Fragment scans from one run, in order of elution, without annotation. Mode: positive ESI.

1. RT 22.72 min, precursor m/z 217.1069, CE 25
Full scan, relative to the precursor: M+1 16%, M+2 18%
strong (>30%): 155.0701 173.0806 217.1053
medium (5-30%): 89.0600 111.0441 129.0545 199.0954
weak (<5%): 83.0496 94.1157 101.0599 110.9404 133.1010 143.0711

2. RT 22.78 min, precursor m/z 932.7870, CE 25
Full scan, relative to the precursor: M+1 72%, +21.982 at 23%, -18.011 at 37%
strong (>30%): 87.0548 102.1276 103.8683 200.8782 293.2097 301.2113 301.2451 364.8693 577.5049 615.4930 631.4817

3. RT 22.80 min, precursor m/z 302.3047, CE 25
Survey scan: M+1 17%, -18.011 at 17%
strong (>30%): 302.3041
weak (<5%): 116.8965 159.1947

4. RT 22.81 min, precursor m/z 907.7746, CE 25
strong (>30%): 907.7643
medium (5-30%): 333.2023 603.5326 625.5124
weak (<5%): 128.1729 215.1465 374.2233 624.9094 814.2475

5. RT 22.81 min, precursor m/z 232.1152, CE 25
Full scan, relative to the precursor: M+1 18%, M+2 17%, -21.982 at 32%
strong (>30%): 232.1147
weak (<5%): 185.2214

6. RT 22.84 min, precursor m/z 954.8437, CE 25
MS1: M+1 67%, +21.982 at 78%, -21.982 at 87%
strong (>30%): 102.1281 110.9421 144.9052 301.2247

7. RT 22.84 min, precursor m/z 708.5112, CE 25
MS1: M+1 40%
strong (>30%): 495.2662 551.3275 607.3911 663.4536
medium (5-30%): 110.9480 301.2265 439.2018

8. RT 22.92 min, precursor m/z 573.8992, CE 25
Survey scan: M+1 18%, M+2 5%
strong (>30%): 83.0906 95.0859 144.9110 168.0644 301.2378 456.7427 494.8360

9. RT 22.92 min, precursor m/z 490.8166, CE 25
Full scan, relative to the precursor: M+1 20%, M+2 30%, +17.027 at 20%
strong (>30%): 77.3656 207.1006 231.2550 234.8120

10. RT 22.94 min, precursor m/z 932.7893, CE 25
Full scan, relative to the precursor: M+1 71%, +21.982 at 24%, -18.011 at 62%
strong (>30%): 81.0700 102.1283 110.9422 168.0531 259.9658 291.7108 301.2122 419.1969

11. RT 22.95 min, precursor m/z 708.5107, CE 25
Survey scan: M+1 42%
strong (>30%): 495.2646 551.3293 607.3897 663.4508
medium (5-30%): 110.9507 168.0690 292.2384 435.3110 579.0718 588.0600

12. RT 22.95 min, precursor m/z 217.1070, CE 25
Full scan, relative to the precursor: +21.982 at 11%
strong (>30%): 155.0699 173.0805 217.1056
medium (5-30%): 89.0600 101.0600 111.0442 129.0546 199.0963
weak (<5%): 133.1010 175.1481

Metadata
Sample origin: Mus musculus
Mass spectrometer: Thermo Q Exactive Plus Orbitrap
Sample: material: liver; genotype: wild type; treatment: 24 h fasting, no NAC; method: positive mode, reversed phase C18
Title: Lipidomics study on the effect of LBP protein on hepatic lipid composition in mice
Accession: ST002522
